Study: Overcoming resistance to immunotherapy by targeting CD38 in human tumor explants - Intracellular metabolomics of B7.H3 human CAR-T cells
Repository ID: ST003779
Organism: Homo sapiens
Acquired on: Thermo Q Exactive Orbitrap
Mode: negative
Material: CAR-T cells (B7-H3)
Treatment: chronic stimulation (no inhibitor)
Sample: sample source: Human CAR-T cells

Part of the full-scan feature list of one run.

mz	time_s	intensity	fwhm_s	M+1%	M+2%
361.039	637	7.5e5	21	-	-
351.037	637	2.5e5	22	-	-
406.031	638	1.6e6	13	-	-
265.056	638	5.1e5	15	-	-
341.072	638	3.9e5	41	-	-
637.049	638	3.7e5	15	-	-
423.022	638	3.4e5	8	-	-
446.074	638	3.1e5	10	-	-
378.036	638	2.5e5	22	-	-
204.999	638	2.2e5	45	-	-
504.033	638	2.0e5	16	-	-
75.009	640	1.7e6	15	-	-
73.029	640	9.4e5	20	-	-
379.032	640	8.0e5	22	-	-
140.011	640	7.6e5	12	-	-
191.011	640	5.2e5	16	-	-
399.041	640	2.9e5	15	-	-
417.050	640	2.2e5	17	-	-
251.040	640	2.0e5	29	-	-
421.023	640	2.0e5	12	-	-
229.083	640	1.9e5	10	-	-
120.012	641	2.7e5	9	-	-
116.983	642	3.7e5	31	-	-
228.996	642	3.2e5	10	-	-
118.051	642	1.9e5	12	-	-
344.031	642	1.9e5	23	-	-
390.981	643	1.3e6	81	-	-
242.030	643	7.6e5	12	9	-
249.025	643	3.5e5	23	-	-
468.958	643	3.4e5	38	-	-
269.012	643	3.1e5	8	-	-
260.998	643	3.0e5	8	-	-
192.972	643	2.3e5	23	-	-
129.024	643	2.0e5	9	-	-
241.035	644	2.2e5	12	-	-
124.019	644	2.0e5	10	-	-
450.948	645	3.0e5	15	-	-
285.025	647	4.0e5	13	-	-
245.971	648	5.5e5	15	-	-
223.024	648	4.4e5	15	-	-
310.978	648	2.3e5	9	-	-
371.025	649	7.4e5	15	19	-
330.952	649	5.9e5	12	-	-
182.045	649	2.4e5	14	-	-
288.996	650	8.7e5	11	-	-
258.061	650	7.9e5	12	10	-
307.007	650	4.4e5	11	-	-
374.959	650	3.7e5	11	-	-
366.974	650	3.3e5	11	-	-
334.058	650	3.1e5	11	-	-
205.035	650	2.9e5	19	-	-
390.048	650	2.1e5	8	-	-
78.959	651	1.3e6	16	-	-
302.051	651	7.9e5	12	14	-
216.928	651	7.1e5	14	-	-
333.059	651	5.3e5	11	-	-
210.040	651	2.8e5	11	-	-
338.092	651	2.5e5	20	-	-
372.038	651	2.4e5	9	-	-
118.951	651	2.1e5	27	-	-
86.025	652	1.7e6	12	-	-
217.035	652	1.1e6	14	9	-
194.946	652	7.9e5	13	-	-
226.035	652	7.2e5	9	-	-
142.014	652	6.7e5	13	-	-
176.936	652	6.5e5	12	-	-
110.024	652	5.5e5	49	-	-
126.019	652	4.4e5	13	-	-
170.009	652	4.3e5	12	-	-
234.913	652	3.9e5	20	-	-
369.031	652	3.6e5	13	-	-
259.022	652	3.4e5	18	-	-
261.025	652	2.6e5	33	-	-
198.918	652	2.2e5	12	-	-
336.887	652	2.1e5	13	-	-
132.030	652	2.0e5	13	-	-
409.098	652	1.9e5	27	-	-
314.879	652	1.9e5	16	-	-
127.003	654	9.9e5	20	8	-
236.041	654	8.0e5	9	-	-
254.913	654	6.5e5	14	-	-
335.073	654	3.6e5	27	-	-
394.031	654	3.4e5	12	-	-
194.007	654	3.3e5	11	-	-
314.905	654	3.2e5	9	-	-
204.015	654	2.7e5	12	-	-
236.902	654	2.6e5	13	-	-
200.943	654	2.0e5	23	-	-
337.088	655	1.9e6	21	-	-
377.017	655	1.4e6	13	13	-
395.027	655	1.3e6	12	14	-
206.030	655	9.0e5	12	-	-
161.045	655	8.3e5	12	-	-
362.084	655	5.2e5	43	16	-
299.014	655	4.5e5	11	-	-
168.990	655	4.3e5	11	-	-
376.020	655	3.7e5	13	-	-
160.025	655	3.7e5	14	-	-
285.018	655	3.5e5	9	-	-
379.069	655	3.3e5	13	-	-
441.069	655	2.9e5	13	-	-
397.079	655	2.7e5	11	-	-
221.030	655	2.6e5	18	-	-
114.019	655	2.4e5	29	-	-
238.035	655	2.1e5	11	-	-
395.063	655	2.1e5	11	-	-
174.947	656	1.5e6	20	-	-
363.068	656	1.0e6	14	-	-
364.056	656	6.3e5	8	-	-
178.051	656	5.4e5	16	-	-
363.001	656	5.2e5	11	-	-
351.037	656	3.8e5	11	-	-
277.032	656	3.7e5	11	-	-
360.943	656	3.2e5	11	-	-
215.032	656	1.8e5	14	-	-
443.034	657	4.3e5	12	-	-
321.063	657	2.4e5	6	-	-
222.040	657	2.2e5	19	-	-
139.051	657	1.9e5	15	-	-
115.003	658	1.7e6	12	-	-
263.475	658	1.4e6	16	-	-
279.072	658	1.1e6	14	11	-
280.977	658	8.4e5	16	-	-
523.068	658	6.5e5	9	17	-
291.083	658	5.9e5	13	-	-
314.965	658	5.1e5	9	-	-
283.029	658	5.0e5	14	-	-
323.062	658	4.9e5	23	-	-
531.054	658	4.6e5	11	19	-
316.937	658	4.3e5	13	-	-
361.007	658	3.1e5	14	-	-
319.011	658	2.9e5	8	-	-
333.027	658	2.8e5	11	-	-
121.040	658	2.3e5	13	-	-
279.981	658	2.2e5	16	-	-
367.039	658	2.1e5	15	-	-
242.054	658	2.1e5	13	-	-
235.991	658	2.1e5	11	-	-
261.061	658	2.0e5	16	-	-
260.909	658	1.9e5	25	-	-
236.987	659	8.3e5	11	-	-
427.036	659	3.0e5	13	-	-
183.041	659	2.3e5	15	-	-
625.948	659	2.1e5	7	-	-
449.031	659	2.1e5	12	-	-
208.993	659	2.0e5	16	-	-
527.956	661	1.9e6	15	25	19
426.022	661	8.1e5	16	-	-
461.057	661	4.7e5	14	-	-
407.083	661	3.5e5	20	-	-
436.932	661	2.8e5	14	-	-
527.008	661	2.4e5	13	-	-
358.955	662	8.8e5	15	13	-
213.051	662	4.7e5	12	-	-
252.924	662	4.1e5	21	-	-
259.045	662	2.9e5	18	-	-
263.976	662	2.9e5	16	-	-
187.024	662	2.8e5	20	-	-
445.053	662	2.5e5	11	-	-
357.959	662	2.4e5	14	-	-
229.035	662	2.0e5	26	-	-
170.993	663	9.1e5	15	-	-
194.905	663	5.4e5	15	-	-
201.004	663	3.8e5	20	-	-
257.041	663	3.8e5	13	-	-
321.046	663	3.0e5	26	-	-
545.967	663	2.2e5	18	-	-
505.012	663	2.0e5	14	-	-
170.997	663	1.9e5	25	-	-
270.939	663	1.9e5	20	-	-
289.032	663	1.9e5	11	-	-
288.949	664	8.6e5	14	-	-
210.972	664	4.4e5	16	-	-
266.087	664	4.1e5	11	-	-
380.064	664	3.8e5	13	-	-
431.046	664	3.1e5	13	-	-
233.030	664	3.0e5	16	-	-
558.911	664	2.1e5	20	-	-
245.030	665	2.0e6	12	12	-
335.157	665	1.5e6	13	13	-
201.040	665	3.1e5	14	-	-
213.040	665	2.8e5	13	-	-
245.125	665	2.6e5	14	-	-
170.046	665	2.4e5	12	-	-
281.051	665	2.2e5	16	-	-
173.104	665	2.1e5	14	-	-
465.088	665	2.1e5	11	-	-
366.927	665	2.1e5	14	-	-
195.029	665	2.0e5	12	-	-
257.030	667	5.0e5	13	-	-
243.014	667	2.7e5	11	-	-
287.953	667	2.2e5	11	-	-
185.009	668	1.1e6	12	9	-
232.924	668	6.4e5	18	-	-
247.045	668	4.9e5	9	-	-
141.019	668	3.0e5	22	-	-
367.052	668	2.8e5	14	-	-
186.004	668	2.5e5	9	-	-
249.061	668	2.1e5	12	-	-
319.030	669	1.8e6	9	12	8
149.009	669	5.0e5	11	-	-
146.993	669	4.3e5	7	-	-
466.942	669	4.3e5	7	-	-
307.030	669	2.7e5	13	-	-
476.072	669	2.0e5	11	-	-
311.061	669	1.9e5	11	-	-
272.040	670	1.9e6	10	12	-
425.038	670	1.1e6	3	-	-
477.068	670	9.4e5	9	17	-
88.988	670	8.6e5	42	-	-
142.998	670	5.9e5	16	-	-
305.062	670	3.0e5	15	-	-
124.988	670	2.4e5	13	-	-
183.029	670	2.3e5	23	-	-
406.031	671	6.1e5	8	-	-
348.955	671	2.8e5	8	-	-
365.016	671	2.6e5	7	-	-
349.021	671	2.5e5	22	-	-
392.015	672	1.2e6	9	-	-
378.036	672	4.9e5	22	-	-
328.937	672	4.6e5	19	-	-
390.954	672	3.7e5	15	-	-
402.994	672	3.3e5	13	-	-
326.973	672	2.8e5	21	-	-
346.947	672	2.4e5	12	-	-
381.047	672	2.2e5	27	-	-
84.009	674	6.0e5	287	-	-
140.983	674	4.2e5	22	-	-
135.011	674	3.1e5	7	-	-
115.076	674	2.7e5	482	-	-
565.048	675	1.0e6	13	17	-
350.041	675	7.8e5	22	-	-
306.051	675	4.9e5	14	-	-
421.996	675	4.0e5	16	-	-
135.021	675	3.7e5	10	-	-
135.070	675	3.1e5	7	-	-
135.039	675	2.9e5	14	-	-
134.988	675	2.9e5	25	-	-
423.077	675	2.3e5	15	-	-
207.004	676	3.6e5	14	-	-
207.006	676	2.6e5	12	-	-
689.006	676	2.5e5	15	-	-
172.985	676	2.1e5	20	-	-
456.992	677	1.8e6	14	13	-
452.992	677	5.1e5	10	-	-
445.003	677	4.4e5	13	-	-
91.022	677	4.2e5	378	-	-
105.757	677	4.1e5	15	-	-
556.978	677	2.9e5	7	-	-
427.030	677	2.3e5	10	-	-
379.032	678	1.8e6	21	13	-
307.047	678	1.6e6	15	-	-
459.000	678	1.6e6	16	13	-
534.968	678	2.3e5	13	-	-
500.999	678	2.1e5	16	-	-
667.023	678	2.0e5	12	-	-
479.107	678	1.9e5	17	-	-
423.060	679	6.9e5	14	-	-
474.974	679	4.6e5	12	-	-
135.072	679	4.0e5	13	-	-
352.040	679	3.9e5	17	28	-
422.049	679	3.0e5	12	-	-
135.045	679	2.5e5	13	-	-
135.042	679	2.2e5	14	-	-
279.052	681	1.4e6	19	-	-
157.011	681	1.4e6	30	-	-
135.025	681	1.3e6	17	-	-
422.998	681	1.2e6	15	-	-
309.991	681	1.0e6	29	-	-
426.030	681	9.6e5	14	-	-
238.007	681	6.0e5	36	-	-
134.047	681	4.2e5	34	-	-
338.072	682	6.0e5	27	-	-
278.056	682	3.1e5	19	-	-
423.258	682	1.9e5	13	-	-
161.026	683	4.2e5	23	-	-
244.970	683	2.2e5	19	-	-
239.003	684	2.0e6	37	-	-
76.970	684	1.7e6	157	-	-
321.046	684	3.7e5	18	-	-
333.057	684	2.8e5	14	-	-
311.990	684	2.7e5	29	-	-
492.938	684	2.0e5	9	-	-
392.027	684	1.9e5	9	-	-
480.982	685	4.0e5	30	-	-
395.027	686	7.4e5	19	12	-
273.024	686	5.6e5	12	-	-
200.020	686	4.9e5	22	-	-
233.010	686	2.3e5	30	-	-
259.022	688	6.2e5	11	-	-
306.939	688	4.7e5	27	-	-
247.045	688	2.3e5	13	-	-
394.031	688	2.0e5	12	-	-
207.004	688	1.9e5	9	-	-
179.019	689	3.7e5	13	-	-
267.035	689	2.7e5	14	-	-
428.084	689	2.6e5	11	-	-
387.969	690	6.7e5	22	-	-
425.038	690	6.1e5	11	-	-
466.942	690	4.3e5	21	30	-
432.091	690	4.2e5	12	-	-
313.019	690	3.7e5	9	-	-
425.080	690	3.6e5	11	-	-
429.087	690	3.2e5	11	-	-
509.058	690	2.1e5	13	-	-
171.030	690	1.8e5	15	-	-
201.051	691	9.6e5	11	10	-
417.059	691	2.9e5	7	-	-
206.989	692	3.2e5	36	-	-
245.041	692	2.0e5	12	-	-
341.072	693	5.6e5	13	-	-
135.025	693	5.4e5	14	-	-
293.051	693	4.8e5	28	-	-
363.037	693	4.7e5	16	-	-
194.996	693	2.2e5	27	-	-
249.061	693	2.1e5	19	-	-
353.052	693	1.9e5	15	-	-
270.025	695	2.8e5	18	-	-
316.980	696	7.8e5	27	17	-
135.945	696	2.1e5	33	-	-
315.984	696	1.9e5	27	-	-
282.993	697	3.7e5	27	-	-
421.006	697	3.1e5	13	-	-
263.040	697	3.0e5	29	-	-
413.020	697	2.0e5	18	-	-
440.132	697	2.0e5	12	-	-
454.088	697	1.8e5	12	-	-
161.009	698	6.8e5	21	-	-
455.084	698	6.2e5	13	-	-
334.046	698	5.7e5	16	-	-
206.030	698	2.6e5	13	-	-
289.067	698	2.1e5	11	-	-
132.868	698	2.0e5	57	-	-
185.045	699	2.1e5	14	-	-
222.972	700	6.8e5	13	-	-
334.010	700	6.6e5	9	-	-
275.040	700	5.3e5	27	14	-
263.021	700	2.9e5	11	-	-
378.927	700	2.6e5	12	-	-
72.993	700	2.3e5	13	-	-
221.975	700	2.2e5	11	-	-
300.949	702	1.5e6	11	-	-
365.017	702	3.8e5	9	-	-
299.953	702	3.3e5	12	-	-
178.982	703	1.3e6	11	-	-
257.030	703	8.3e5	15	14	-
245.030	703	6.7e5	20	8	-
183.041	703	2.0e5	15	-	-
301.948	703	1.8e5	13	-	-
177.986	704	3.8e5	11	-	-
242.030	704	2.8e5	13	-	-
215.019	704	2.2e5	26	-	-
235.045	705	7.0e5	18	-	-
252.982	705	2.7e5	14	-	-
263.051	706	8.3e5	11	9	-
219.062	706	6.5e5	12	-	-
309.046	706	4.1e5	12	-	-
291.035	706	3.8e5	16	-	-
257.924	706	2.2e5	29	-	-
129.019	707	1.4e6	24	-	-
194.905	707	8.1e5	15	-	-
265.056	707	6.9e5	11	12	-
246.025	707	4.9e5	9	-	-
336.898	707	4.4e5	31	-	-
301.020	707	3.1e5	13	-	-
276.931	709	3.2e5	33	-	-
451.072	709	3.1e5	18	-	-
291.088	709	2.4e5	13	-	-
205.035	710	8.9e5	11	8	-
258.920	710	7.6e5	38	-	-
317.062	710	3.5e5	11	-	-
208.934	710	2.7e5	13	-	-
367.051	710	2.5e5	14	-	-
162.960	710	2.4e5	26	-	-
232.924	711	1.0e6	32	-	-
477.069	711	5.0e5	13	16	-
173.957	711	3.8e5	35	-	-
343.030	711	3.1e5	13	-	-
194.939	711	2.4e5	19	-	-
310.902	711	2.4e5	7	-	-
292.891	711	2.1e5	12	-	-
384.066	711	2.0e5	11	-	-
409.098	711	2.0e5	26	-	-
305.051	712	1.3e6	9	12	-
272.883	712	2.9e5	16	-	-
381.078	712	2.4e5	15	-	-
389.985	713	1.8e6	7	-	-
133.014	713	9.9e5	15	-	-
269.014	713	6.7e5	8	-	-
187.024	713	5.4e5	12	9	-
251.003	713	2.9e5	8	-	-
416.977	713	2.4e5	8	-	-
201.051	713	2.2e5	16	-	-
494.954	713	2.2e5	7	-	-
267.035	713	2.0e5	13	-	-
468.958	715	6.2e5	9	25	-
340.930	715	3.5e5	6	-	-
175.025	715	2.8e5	15	-	-
319.030	715	2.6e5	25	-	-
398.967	715	2.5e5	19	-	-
